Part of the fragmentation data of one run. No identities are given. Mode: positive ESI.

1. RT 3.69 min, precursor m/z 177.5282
# MZ,rel_int
150.026,0.10
149.023,1.00
141.958,0.06
128.951,0.20
118.032,0.15
117.935,0.09
114.971,0.06
113.963,0.11
96.961,0.18
75.026,0.10

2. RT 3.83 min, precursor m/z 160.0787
# MZ,rel_int
141.958,0.11
133.065,0.09
127.979,0.07
118.032,0.29
113.963,1.00
97.969,0.25
92.052,0.15
75.026,0.21
72.937,0.13
56.942,0.08

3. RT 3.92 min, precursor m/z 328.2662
# MZ,rel_int
304.229,0.06
286.221,0.07
238.999,0.05
223.006,0.05
208.989,0.08
180.995,0.17
167.070,0.06
117.073,0.06
98.984,0.90
75.026,1.00

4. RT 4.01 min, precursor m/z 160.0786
# MZ,rel_int
141.958,0.11
133.065,0.10
127.979,0.06
118.032,0.30
113.963,1.00
97.969,0.26
92.052,0.17
75.026,0.20
72.937,0.13
56.942,0.08

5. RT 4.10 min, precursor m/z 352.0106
# MZ,rel_int
290.009,0.09
266.995,0.26
223.006,0.06
220.987,0.14
208.989,1.00
194.973,0.05
190.979,0.08
180.994,0.90
113.963,0.06
107.049,0.05

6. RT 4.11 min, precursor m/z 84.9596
# MZ,rel_int
84.960,0.25
67.054,0.41
67.017,1.00
62.902,0.17
56.965,0.95

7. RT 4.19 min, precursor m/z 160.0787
# MZ,rel_int
141.959,0.11
133.065,0.08
127.979,0.07
118.032,0.28
113.964,1.00
97.969,0.26
92.053,0.16
75.026,0.18
72.937,0.14
56.942,0.07

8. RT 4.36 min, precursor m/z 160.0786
# MZ,rel_int
141.958,0.11
133.064,0.07
127.979,0.07
118.032,0.23
113.963,1.00
97.969,0.22
92.052,0.12
75.026,0.15
72.937,0.14
56.942,0.06

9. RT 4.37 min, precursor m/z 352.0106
# MZ,rel_int
308.704,0.08
290.011,0.10
266.996,0.10
245.170,0.07
239.000,0.08
209.994,0.07
208.989,1.00
190.979,0.14
180.995,0.95
113.963,0.10

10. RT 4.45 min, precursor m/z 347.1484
# MZ,rel_int
305.232,0.07
304.230,0.21
287.222,0.19
286.219,0.54
272.104,0.12
258.090,0.07
151.039,0.13
117.073,0.15
93.037,0.10
75.026,1.00

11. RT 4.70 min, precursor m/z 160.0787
# MZ,rel_int
141.958,0.12
136.042,0.05
133.065,0.07
118.032,0.29
113.964,1.00
97.969,0.29
92.052,0.17
75.026,0.20
72.937,0.14
56.942,0.08

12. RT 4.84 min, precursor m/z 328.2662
# MZ,rel_int
286.220,0.13
246.861,0.04
213.012,0.03
168.120,0.03
117.073,0.05
113.118,0.03
98.984,1.00
93.037,0.06
79.919,0.03
75.026,0.95

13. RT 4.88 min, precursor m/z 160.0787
# MZ,rel_int
141.959,0.12
133.065,0.08
127.979,0.06
118.032,0.30
113.964,1.00
97.969,0.26
92.052,0.15
75.026,0.18
72.937,0.13
56.942,0.08

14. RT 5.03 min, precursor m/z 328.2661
# MZ,rel_int
304.230,0.04
286.220,0.11
271.085,0.03
246.862,0.04
117.073,0.16
98.984,0.92
93.036,0.05
89.042,0.03
76.026,0.03
75.026,1.00

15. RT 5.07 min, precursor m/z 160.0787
# MZ,rel_int
141.958,0.12
133.065,0.09
127.979,0.07
118.032,0.25
113.964,1.00
97.969,0.25
92.052,0.13
75.026,0.15
72.937,0.14
56.942,0.08

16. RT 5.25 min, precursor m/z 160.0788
# MZ,rel_int
141.958,0.11
133.065,0.08
127.979,0.07
118.032,0.27
113.964,1.00
97.969,0.22
92.052,0.14
75.026,0.16
72.937,0.14
56.942,0.07

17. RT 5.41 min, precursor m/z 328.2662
# MZ,rel_int
286.219,0.05
246.862,0.05
117.073,0.14
108.874,0.03
98.984,1.00
93.036,0.04
89.041,0.03
75.026,0.90
52.043,0.02
50.069,0.02

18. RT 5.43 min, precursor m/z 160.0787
# MZ,rel_int
141.958,0.13
133.065,0.08
127.979,0.06
118.032,0.29
113.963,1.00
97.969,0.25
92.052,0.14
75.026,0.20
72.937,0.13
56.942,0.08

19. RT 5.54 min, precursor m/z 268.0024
# MZ,rel_int
195.101,1.00
192.994,0.07
177.091,0.45
161.096,0.10
150.039,0.07
144.989,0.05
98.984,0.31
91.053,0.04
85.877,0.04
67.007,0.04

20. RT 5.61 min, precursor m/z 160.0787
# MZ,rel_int
141.958,0.13
133.065,0.09
127.979,0.07
118.032,0.28
113.963,1.00
97.969,0.24
92.052,0.15
75.026,0.19
72.937,0.14
56.942,0.08

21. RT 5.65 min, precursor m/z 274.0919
# MZ,rel_int
232.977,0.79
227.972,0.36
213.091,0.08
210.967,0.09
209.961,1.00
194.940,0.20
147.044,0.44
137.060,0.43
119.049,0.07
107.049,0.34

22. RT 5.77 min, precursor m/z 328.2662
# MZ,rel_int
304.230,0.06
286.219,0.13
264.871,0.04
246.861,0.10
213.930,0.03
117.073,0.17
98.984,0.86
93.036,0.07
75.026,1.00

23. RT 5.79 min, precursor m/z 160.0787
# MZ,rel_int
141.959,0.11
133.065,0.08
127.979,0.07
118.032,0.26
113.964,1.00
97.969,0.22
92.052,0.13
75.026,0.16
72.937,0.12
56.942,0.07

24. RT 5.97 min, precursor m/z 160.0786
# MZ,rel_int
141.958,0.12
133.065,0.09
127.979,0.07
118.032,0.34
113.964,1.00
97.969,0.26
92.053,0.18
75.026,0.24
72.937,0.14
56.942,0.08

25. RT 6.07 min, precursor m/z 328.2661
# MZ,rel_int
287.219,0.03
286.219,0.11
190.871,0.03
117.073,0.11
98.984,0.98
93.037,0.10
76.025,0.03
75.026,1.00
59.049,0.02

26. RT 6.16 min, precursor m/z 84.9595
# MZ,rel_int
84.959,0.71
67.054,0.37
67.017,0.38
56.965,1.00

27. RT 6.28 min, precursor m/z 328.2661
# MZ,rel_int
304.230,0.06
286.220,0.07
265.293,0.03
264.872,0.04
246.863,0.04
186.153,0.03
117.073,0.13
98.984,0.99
75.026,1.00

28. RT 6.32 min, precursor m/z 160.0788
# MZ,rel_int
141.958,0.12
136.042,0.07
133.065,0.10
118.032,0.38
113.964,1.00
97.969,0.25
92.052,0.19
75.026,0.25
72.937,0.15
56.942,0.08

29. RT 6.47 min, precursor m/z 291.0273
# MZ,rel_int
236.851,0.05
206.011,0.21
200.935,0.05
192.991,0.22
182.995,0.48
157.083,1.00
116.869,0.04
98.961,0.06
79.941,0.05
63.967,0.04

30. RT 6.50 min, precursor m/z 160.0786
# MZ,rel_int
141.958,0.10
136.042,0.07
133.065,0.13
118.032,0.41
113.963,1.00
97.969,0.25
92.052,0.23
75.026,0.28
72.937,0.15
56.942,0.07

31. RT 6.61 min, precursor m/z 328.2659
# MZ,rel_int
286.217,0.10
280.294,0.03
279.693,0.03
246.862,0.11
117.073,0.11
98.984,0.82
93.036,0.07
75.026,1.00

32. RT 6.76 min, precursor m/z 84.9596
# MZ,rel_int
84.959,0.41
67.054,0.45
67.016,1.00
57.034,0.26
56.965,0.64

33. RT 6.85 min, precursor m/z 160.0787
# MZ,rel_int
141.958,0.13
136.042,0.11
133.065,0.14
118.032,0.59
113.964,1.00
97.969,0.25
92.052,0.32
75.026,0.40
72.937,0.13
56.942,0.08

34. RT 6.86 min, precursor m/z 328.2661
# MZ,rel_int
286.221,0.11
246.863,0.05
219.102,0.03
210.864,0.03
117.073,0.11
102.935,0.02
98.984,0.82
93.037,0.06
89.042,0.04
75.026,1.00

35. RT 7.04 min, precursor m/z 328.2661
# MZ,rel_int
305.236,0.03
304.230,0.06
286.218,0.07
229.240,0.03
117.073,0.11
107.049,0.77
98.984,1.00
93.037,0.05
75.026,0.98
74.041,0.02

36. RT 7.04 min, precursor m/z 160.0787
# MZ,rel_int
141.958,0.10
136.042,0.11
133.065,0.12
118.032,0.64
113.964,1.00
97.969,0.25
92.052,0.34
75.026,0.38
72.937,0.13
56.942,0.07

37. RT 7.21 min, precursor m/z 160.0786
# MZ,rel_int
141.958,0.13
136.042,0.16
133.065,0.16
118.032,0.87
113.964,1.00
97.969,0.27
92.052,0.50
75.026,0.56
74.042,0.10
72.937,0.14

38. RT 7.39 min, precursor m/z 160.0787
# MZ,rel_int
141.958,0.10
136.042,0.17
133.065,0.13
118.032,0.92
113.964,1.00
97.969,0.23
92.052,0.48
75.026,0.56
74.042,0.09
72.937,0.14

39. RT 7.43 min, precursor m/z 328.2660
# MZ,rel_int
304.230,0.08
286.219,0.13
246.861,0.03
181.051,0.02
117.915,0.02
117.073,0.16
98.984,0.80
93.036,0.03
89.041,0.02
75.026,1.00

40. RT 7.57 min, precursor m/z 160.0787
# MZ,rel_int
141.958,0.12
136.042,0.17
133.065,0.13
118.032,0.95
113.964,1.00
97.969,0.23
92.052,0.49
75.026,0.59
74.042,0.11
72.937,0.14

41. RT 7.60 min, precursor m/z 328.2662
# MZ,rel_int
304.227,0.04
286.219,0.13
268.044,0.03
246.864,0.03
117.073,0.12
98.984,0.82
93.036,0.05
91.937,0.03
75.026,1.00
57.033,0.03

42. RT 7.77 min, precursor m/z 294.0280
# MZ,rel_int
258.084,0.10
257.080,0.25
240.074,0.03
239.069,0.13
229.086,0.05
157.049,1.00
151.039,0.03
133.049,0.05
129.018,0.23
115.039,0.25

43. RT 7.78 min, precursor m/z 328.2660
# MZ,rel_int
286.217,0.10
246.863,0.04
147.044,0.04
137.060,0.04
117.073,0.18
98.984,1.00
89.041,0.04
79.976,0.02
78.084,0.03
75.026,1.00

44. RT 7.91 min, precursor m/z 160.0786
# MZ,rel_int
141.959,0.08
136.042,0.20
133.065,0.13
118.032,1.00
113.964,0.56
97.969,0.12
92.053,0.54
75.026,0.63
74.042,0.12
72.937,0.07

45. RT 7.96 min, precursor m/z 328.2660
# MZ,rel_int
286.220,0.16
150.067,0.30
149.060,0.10
147.044,0.15
137.059,0.24
117.073,0.12
107.049,0.06
98.984,0.87
93.036,0.04
75.026,1.00

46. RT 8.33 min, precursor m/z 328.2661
# MZ,rel_int
297.075,0.28
223.028,0.20
205.017,0.19
163.075,0.19
162.067,0.19
137.059,0.13
117.072,0.13
107.049,0.48
98.984,1.00
75.026,1.00

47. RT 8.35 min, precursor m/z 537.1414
# MZ,rel_int
371.080,0.13
299.063,0.04
281.051,0.10
241.038,0.09
237.044,0.04
223.028,1.00
205.017,0.89
149.045,0.05
137.060,0.06
97.028,0.03

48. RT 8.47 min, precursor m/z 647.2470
# MZ,rel_int
272.102,0.05
271.096,1.00
259.097,0.09
239.069,0.05
221.060,0.15
211.076,0.16
183.080,0.10
137.060,0.38
119.049,0.05
97.028,0.26

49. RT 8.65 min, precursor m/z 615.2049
# MZ,rel_int
247.060,0.10
233.044,0.13
182.052,0.03
181.049,0.78
167.033,0.03
151.038,0.14
137.059,0.13
137.023,0.07
98.032,0.07
97.028,1.00

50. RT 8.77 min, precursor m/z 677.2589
# MZ,rel_int
297.112,0.15
285.113,0.15
271.097,0.52
253.085,0.13
225.091,0.13
163.075,0.73
161.060,0.28
151.039,0.12
137.060,1.00
131.049,0.11

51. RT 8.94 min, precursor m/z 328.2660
# MZ,rel_int
299.093,0.05
286.218,0.07
205.105,0.07
204.102,0.89
137.059,0.07
131.049,0.19
107.049,0.92
98.984,1.00
93.037,0.06
75.026,0.94

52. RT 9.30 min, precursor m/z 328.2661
# MZ,rel_int
304.230,0.06
286.221,0.12
149.060,0.05
137.060,0.17
137.023,0.07
121.029,0.05
117.073,0.06
107.049,0.30
98.984,1.00
75.026,0.82

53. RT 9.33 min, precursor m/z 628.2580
# MZ,rel_int
283.081,0.02
265.071,0.04
248.065,0.02
247.060,0.49
181.050,0.15
151.039,0.52
137.059,0.04
107.049,0.05
98.032,0.02
97.028,1.00

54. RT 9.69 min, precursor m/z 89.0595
# MZ,rel_int
89.059,0.20
72.080,0.26
72.044,1.00
70.065,0.25
61.028,0.87

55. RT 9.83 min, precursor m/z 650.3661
# MZ,rel_int
281.153,0.12
188.115,0.02
187.111,0.34
161.096,0.06
147.080,0.13
145.065,0.02
133.065,0.24
121.065,0.03
108.052,0.04
107.049,1.00

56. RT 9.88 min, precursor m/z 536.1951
# MZ,rel_int
313.071,0.10
311.090,0.11
299.061,0.12
295.060,0.69
281.051,0.19
279.064,0.10
149.045,0.17
137.060,0.23
133.065,0.13
107.049,1.00

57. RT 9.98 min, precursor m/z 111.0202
# MZ,rel_int
107.020,0.37
93.070,0.78
91.054,0.37
88.004,0.49
87.004,0.57
78.999,0.41
77.999,0.71
69.070,1.00
67.054,0.44
55.054,0.42

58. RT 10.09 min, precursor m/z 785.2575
# MZ,rel_int
271.096,0.16
269.081,0.11
161.060,0.14
149.060,0.04
147.044,0.06
138.063,0.04
137.060,1.00
135.044,0.18
123.044,0.13
107.049,0.04

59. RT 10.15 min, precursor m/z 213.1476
# MZ,rel_int
213.146,0.67
149.132,0.54
135.116,0.51
121.101,0.30
107.086,0.47
95.085,0.29
93.070,0.71
81.070,1.00
79.054,0.32
67.054,0.57

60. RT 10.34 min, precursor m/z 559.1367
# MZ,rel_int
291.062,0.49
281.080,0.08
271.096,0.24
270.084,0.17
269.080,0.74
161.059,0.11
149.059,0.12
137.059,1.00
123.044,0.46
107.049,0.08

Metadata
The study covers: Aspergillaceae sp., Meruliaceae sp.
Mass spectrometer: Q Exactive Plus
Preparation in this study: Swabs extracted in ethanol, dried and reconstituted in 5% acetonitrile/water with 0.1% formic acid; wood shavings (20 mg) extracted in 50/50 methanol/water overnight; reversed-phase LC-MS/MS on Q Exactive Plus.
Sample: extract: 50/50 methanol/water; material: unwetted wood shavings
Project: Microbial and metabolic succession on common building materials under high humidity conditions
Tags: metabolomics, built environment, wood
